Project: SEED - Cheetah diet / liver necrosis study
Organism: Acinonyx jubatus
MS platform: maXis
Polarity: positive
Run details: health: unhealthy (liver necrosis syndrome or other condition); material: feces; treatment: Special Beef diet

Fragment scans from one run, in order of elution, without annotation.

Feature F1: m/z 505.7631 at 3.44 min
strong (>30%): 120.0806 373.2083
medium (5-30%): 121.0818 147.1122 199.1079 215.1391 227.1032 249.1238 255.0655 258.1439 267.1489 268.1503 277.1180 474.2539

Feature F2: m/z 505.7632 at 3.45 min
strong (>30%): 120.0812 255.0653
medium (5-30%): 215.1395 256.0676 267.1492 373.2073
weak (<5%): 86.0962 121.0848 147.1120 199.1093 257.0708 258.1468 295.1443 343.2363

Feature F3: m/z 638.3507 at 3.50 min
strong (>30%): 86.0957 199.1808 227.1760 313.1494
medium (5-30%): 120.0815 129.1030 212.1037 215.1377 216.1329 277.1176 356.2159 391.1623 444.2420 602.0181

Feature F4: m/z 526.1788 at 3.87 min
strong (>30%): 485.1517 503.1615 504.1632
medium (5-30%): 357.1713 387.1859 405.1917 423.2070 486.1559 487.1414 505.1571 521.1726
weak (<5%): 371.2141 449.1275 467.1392

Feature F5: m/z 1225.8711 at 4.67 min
strong (>30%): 355.2643 373.2744
medium (5-30%): 356.2669 374.2778 391.2849 392.2893 799.5715 817.5833 818.5873
weak (<5%): 337.2532 375.2808

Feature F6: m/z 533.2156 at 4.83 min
strong (>30%): 142.9385 413.2675
medium (5-30%): 414.2702 417.2366 418.2416 435.2502 533.2167
weak (<5%): 143.9385 144.9329 355.2655 431.2806 531.3622

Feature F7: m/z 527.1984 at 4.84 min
strong (>30%): 393.2110 411.2228 429.2319 447.2440 527.1989
medium (5-30%): 355.2632 394.2141 412.2240 430.2337 448.2485 465.2523 491.1805 509.1856 510.1899

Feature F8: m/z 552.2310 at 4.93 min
strong (>30%): 395.2268 413.2375 431.2466 493.1920 494.1960 511.2047
medium (5-30%): 373.2729 393.2120 396.2279 411.2204 414.2384 432.2513 495.1902 512.2048

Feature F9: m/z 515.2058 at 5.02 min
strong (>30%): 142.9390 395.2572
medium (5-30%): 396.2575 417.2397 435.2484 513.2559 513.3245
weak (<5%): 397.2540

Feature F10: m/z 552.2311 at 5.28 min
strong (>30%): 395.2260 413.2365 431.2474 493.1927 494.1988 511.2037 529.2144
medium (5-30%): 175.1087 396.2310 414.2411 432.2533 512.2058 513.2070 530.2164

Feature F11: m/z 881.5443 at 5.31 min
strong (>30%): 355.2638 357.2794 373.2744
medium (5-30%): 356.2676 358.2836 374.2782
weak (<5%): 337.2543 339.2701 375.2821 391.2837

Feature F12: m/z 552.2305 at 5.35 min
strong (>30%): 395.2269 413.2372 493.1936 511.2048 529.2141
medium (5-30%): 357.2806 396.2321 414.2406 431.2452 494.1947 512.2077 513.2091 530.2169 547.2273

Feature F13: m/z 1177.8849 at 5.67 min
strong (>30%): 357.2791
medium (5-30%): 358.2823 375.2895 376.2926
weak (<5%): 339.2690 359.2856

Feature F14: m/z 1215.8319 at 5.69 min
strong (>30%): 823.5394 824.5433
medium (5-30%): 825.5466
weak (<5%): 805.5307

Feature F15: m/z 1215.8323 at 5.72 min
strong (>30%): 819.5087 820.5115 821.5226 822.5272 823.5356
medium (5-30%): 435.2489 824.5394 825.5245 826.5281
weak (<5%): 827.5327

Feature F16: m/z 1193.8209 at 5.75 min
strong (>30%): 413.2669
medium (5-30%): 414.2704 803.5431 804.5472
weak (<5%): 415.2730

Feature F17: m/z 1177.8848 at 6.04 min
strong (>30%): 357.2794
medium (5-30%): 339.2689 358.2827 375.2899 376.2936 785.5925 786.5958
weak (<5%): 359.2859 767.5826

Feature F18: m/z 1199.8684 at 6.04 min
strong (>30%): 415.2826
medium (5-30%): 416.2860 433.2933 807.5746 808.5782
weak (<5%): 417.2887 434.2968 809.5803

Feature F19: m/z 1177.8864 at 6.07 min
strong (>30%): 357.2798 358.2830
medium (5-30%): 339.2691 375.2901 376.2936 785.5928 786.5963
weak (<5%): 359.2857 767.5825

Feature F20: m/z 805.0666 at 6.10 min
strong (>30%): 413.2668 415.2824
medium (5-30%): 357.2794 358.2826 414.2701 416.2857 433.2932

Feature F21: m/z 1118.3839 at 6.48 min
strong (>30%): 497.3616 644.0107
medium (5-30%): 498.3642 645.0114

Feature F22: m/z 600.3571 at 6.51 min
strong (>30%): 577.3420 578.3460 595.3499
medium (5-30%): 559.3318 560.3322 579.3478 596.3549
weak (<5%): 561.3348

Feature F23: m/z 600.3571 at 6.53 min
strong (>30%): 577.3422 578.3436 595.3535
medium (5-30%): 559.3311 560.3354 579.3514 596.3515
weak (<5%): 498.3621 577.2792 585.3172

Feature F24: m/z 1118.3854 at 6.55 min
strong (>30%): 497.3639 644.0123
medium (5-30%): 498.3673 645.0157
weak (<5%): 646.0112

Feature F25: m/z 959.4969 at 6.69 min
strong (>30%): 959.4993
weak (<5%): 169.0499

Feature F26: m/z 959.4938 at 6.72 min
strong (>30%): 959.4967
medium (5-30%): 959.3892

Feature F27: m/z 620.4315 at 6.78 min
strong (>30%): 477.9893 540.0063 558.0170
medium (5-30%): 331.9532 351.9613 393.9704 413.9770 415.9734 455.9870 457.9839 475.9938 541.0090
weak (<5%): 289.9451 478.9872

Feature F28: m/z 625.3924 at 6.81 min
strong (>30%): 622.0284
medium (5-30%): 540.0057 623.0314
weak (<5%): 477.9897 558.0157

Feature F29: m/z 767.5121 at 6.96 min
strong (>30%): 767.5132
weak (<5%): 462.2619

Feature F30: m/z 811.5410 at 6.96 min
strong (>30%): 811.5389

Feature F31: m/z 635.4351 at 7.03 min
strong (>30%): 635.4337
weak (<5%): 233.1517

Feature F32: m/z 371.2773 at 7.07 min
strong (>30%): 371.2767
medium (5-30%): 283.2637
weak (<5%): 109.1010 269.9738 284.2714 324.3258

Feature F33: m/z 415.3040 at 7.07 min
strong (>30%): 415.3036
medium (5-30%): 107.0874 147.1154 161.1315 163.1449 215.1802 297.2785 399.3242

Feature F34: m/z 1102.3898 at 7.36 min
strong (>30%): 481.3617 644.0091
medium (5-30%): 482.3652 645.0128

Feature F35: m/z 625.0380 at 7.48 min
strong (>30%): 622.0288
medium (5-30%): 477.9905 540.0071 623.0324
weak (<5%): 393.9713 558.0171

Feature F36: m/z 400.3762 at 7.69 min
strong (>30%): 311.2961 312.3006
medium (5-30%): 115.9629 117.9602 400.3809

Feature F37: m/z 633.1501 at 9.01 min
strong (>30%): 633.1493
medium (5-30%): 223.0649 283.2643 355.0692 356.0704 357.0682
weak (<5%): 80.9484 266.9999 286.0117 301.0634 311.2998 359.0338 361.0260 371.0950

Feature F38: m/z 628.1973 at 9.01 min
strong (>30%): 223.0643 285.0102 299.0620 355.0702 356.0727
medium (5-30%): 225.0412 266.9992 281.0536 300.0632 341.0202 357.0691 359.0291 371.1031 373.0894

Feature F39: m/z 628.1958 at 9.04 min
strong (>30%): 223.0639 285.0109 299.0611 355.0709 356.0704
medium (5-30%): 224.0656 225.0444 266.9999 281.0513 300.0613 341.0180 357.0706 359.0289 371.1008

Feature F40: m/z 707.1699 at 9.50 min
strong (>30%): 707.1673
medium (5-30%): 355.0719 356.0720
weak (<5%): 223.0636 224.0649 225.0556 226.0437 281.0530 285.0100 299.0622 357.0688 361.0262 372.1104 431.0919

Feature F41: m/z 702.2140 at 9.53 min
strong (>30%): 223.0636 299.0621 355.0717 356.0697 359.0285
medium (5-30%): 225.0451 267.0001 281.0522 285.0097 300.0623 341.0191 357.0645 371.0993 429.0895

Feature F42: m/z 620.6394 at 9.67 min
strong (>30%): 477.9906 540.0067 558.0175
medium (5-30%): 331.9557 351.9614 393.9715 413.9791 415.9736 455.9879 457.9819 475.9944 541.0081
weak (<5%): 289.9446 353.9551

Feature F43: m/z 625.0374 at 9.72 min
strong (>30%): 622.0291
medium (5-30%): 540.0061 623.0322
weak (<5%): 477.9908 558.0170

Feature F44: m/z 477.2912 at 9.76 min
strong (>30%): 253.0422 309.1069 365.1671
medium (5-30%): 80.9483 147.1174 148.1188 184.1376 254.0475 310.1115 327.1150 366.1691 367.1730 421.2278 475.3158

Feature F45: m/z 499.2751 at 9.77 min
strong (>30%): 499.2725
medium (5-30%): 162.9075 497.3899
weak (<5%): 184.8883

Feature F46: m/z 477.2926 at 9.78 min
strong (>30%): 253.0434 309.1060
medium (5-30%): 91.0548 147.1182 254.0447 310.1066 365.1673 366.1736 474.3515
weak (<5%): 161.1261

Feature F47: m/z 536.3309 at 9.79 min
strong (>30%): 253.0427 282.2791 299.3083 309.1052 365.1688
medium (5-30%): 184.8886 281.2939 283.2852 318.7877 366.1627 408.7859 421.2261 426.8083 499.2773

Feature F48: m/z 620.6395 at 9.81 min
strong (>30%): 477.9898 540.0068 558.0168
medium (5-30%): 289.9441 331.9548 351.9604 393.9709 413.9778 415.9748 455.9878 457.9834 475.9954 541.0115
weak (<5%): 290.9268

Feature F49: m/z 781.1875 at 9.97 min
strong (>30%): 781.1879
medium (5-30%): 299.0632 355.0700 356.0714 357.0691 359.0298 371.1002
weak (<5%): 223.0648 286.0091 301.0627 360.0324 361.0282 373.0971 431.0871

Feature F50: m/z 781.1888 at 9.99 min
strong (>30%): 781.1878
medium (5-30%): 223.0629 281.0508 285.0093 299.0631 300.0634 301.0612 355.0712 356.0708 357.0699 359.0274 360.0294 361.0290 431.0876

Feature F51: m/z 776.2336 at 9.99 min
strong (>30%): 299.0629 355.0705 371.1021
medium (5-30%): 223.0641 281.0504 285.0104 341.0186 356.0708 357.0667 359.0289 360.0287 372.1035 429.0889 445.1212

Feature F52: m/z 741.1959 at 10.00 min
strong (>30%): 149.0449 167.0553 239.0939 281.0508 299.0625 300.0620 341.0190 359.0312
medium (5-30%): 147.0660 221.0826 225.0446 301.0580 355.0713 415.0365

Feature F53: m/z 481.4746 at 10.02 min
strong (>30%): 226.2164 282.2805
medium (5-30%): 80.9481 184.8893 225.2339 227.2199 243.2465 254.2431 281.2970 283.2809 299.3059
weak (<5%): 228.2299

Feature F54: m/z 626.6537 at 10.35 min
strong (>30%): 623.0319 624.0349
medium (5-30%): 478.9930 541.0104 542.0104 559.0201 622.0198 625.0376
weak (<5%): 190.9015 393.9712 394.9695 413.9775 477.9973 560.0255

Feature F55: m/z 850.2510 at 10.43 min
strong (>30%): 355.0705 356.0706 371.1001
medium (5-30%): 223.0639 225.0435 281.0523 285.0099 299.0619 341.0184 357.0693 359.0302 372.1010 373.0930 429.0901

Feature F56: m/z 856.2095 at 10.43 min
strong (>30%): 357.0693 856.2073
medium (5-30%): 223.0642 299.0626 300.0612 301.0598 355.0710 356.0703 358.0680 359.0293 360.0260 361.0274 372.1006 373.0993

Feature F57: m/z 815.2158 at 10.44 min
strong (>30%): 221.0837 299.0612 355.0717 356.0692
medium (5-30%): 73.0471 149.0446 225.0418 239.0970 281.0522 285.0112 300.0637 357.0670 359.0267 415.0372

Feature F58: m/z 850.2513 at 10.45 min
strong (>30%): 299.0617 355.0701 356.0718 371.1006
medium (5-30%): 223.0635 281.0508 285.0108 341.0182 357.0669 359.0299 372.1009 429.0897 430.0885 445.1201

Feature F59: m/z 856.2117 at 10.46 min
strong (>30%): 355.0706 357.0679 856.2069
medium (5-30%): 73.0478 299.0617 300.0646 341.0211 356.0678 358.0676 359.0319 360.0316 361.0254 372.1035 431.0898

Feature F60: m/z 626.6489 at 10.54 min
strong (>30%): 623.0317 624.0347
medium (5-30%): 478.9887 541.0078 542.0097 559.0182 625.0394
weak (<5%): 190.9013 413.9804 415.9769 457.9953 477.9930 540.0103 622.0380

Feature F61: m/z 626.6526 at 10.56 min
strong (>30%): 623.0327 624.0349
medium (5-30%): 190.9030 351.9631 476.9960 477.9881 540.0089 541.0118 542.0172 559.0215 625.0297
weak (<5%): 415.9738 456.9881 513.2488

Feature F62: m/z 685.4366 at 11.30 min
strong (>30%): 685.4371
weak (<5%): 685.7985

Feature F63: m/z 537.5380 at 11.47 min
strong (>30%): 282.2797
medium (5-30%): 281.2953 283.2821 299.3059
weak (<5%): 284.2852 300.3120 537.5361

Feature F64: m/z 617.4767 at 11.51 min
strong (>30%): 540.0070 559.5204 560.5204
medium (5-30%): 393.9709 413.9777 415.9727 455.9885 475.9925 477.9891 558.0177 561.5226 615.5776
weak (<5%): 287.9446 353.9600

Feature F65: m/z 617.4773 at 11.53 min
strong (>30%): 540.0069 559.5188 560.5215
medium (5-30%): 331.9552 393.9691 413.9787 415.9733 455.9890 475.9970 477.9873 558.0202 561.5306 615.5827

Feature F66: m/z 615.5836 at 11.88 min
strong (>30%): 615.5828
medium (5-30%): 559.5041

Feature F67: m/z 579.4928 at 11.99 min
strong (>30%): 579.4954
medium (5-30%): 80.9484 90.9764 135.0014 184.8865 208.8940 216.9210 283.2650
weak (<5%): 577.4081

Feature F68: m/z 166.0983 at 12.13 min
strong (>30%): 124.0862
medium (5-30%): 79.0547 83.0621 107.0614 109.0773 121.0930 123.0942 125.0907 148.0900
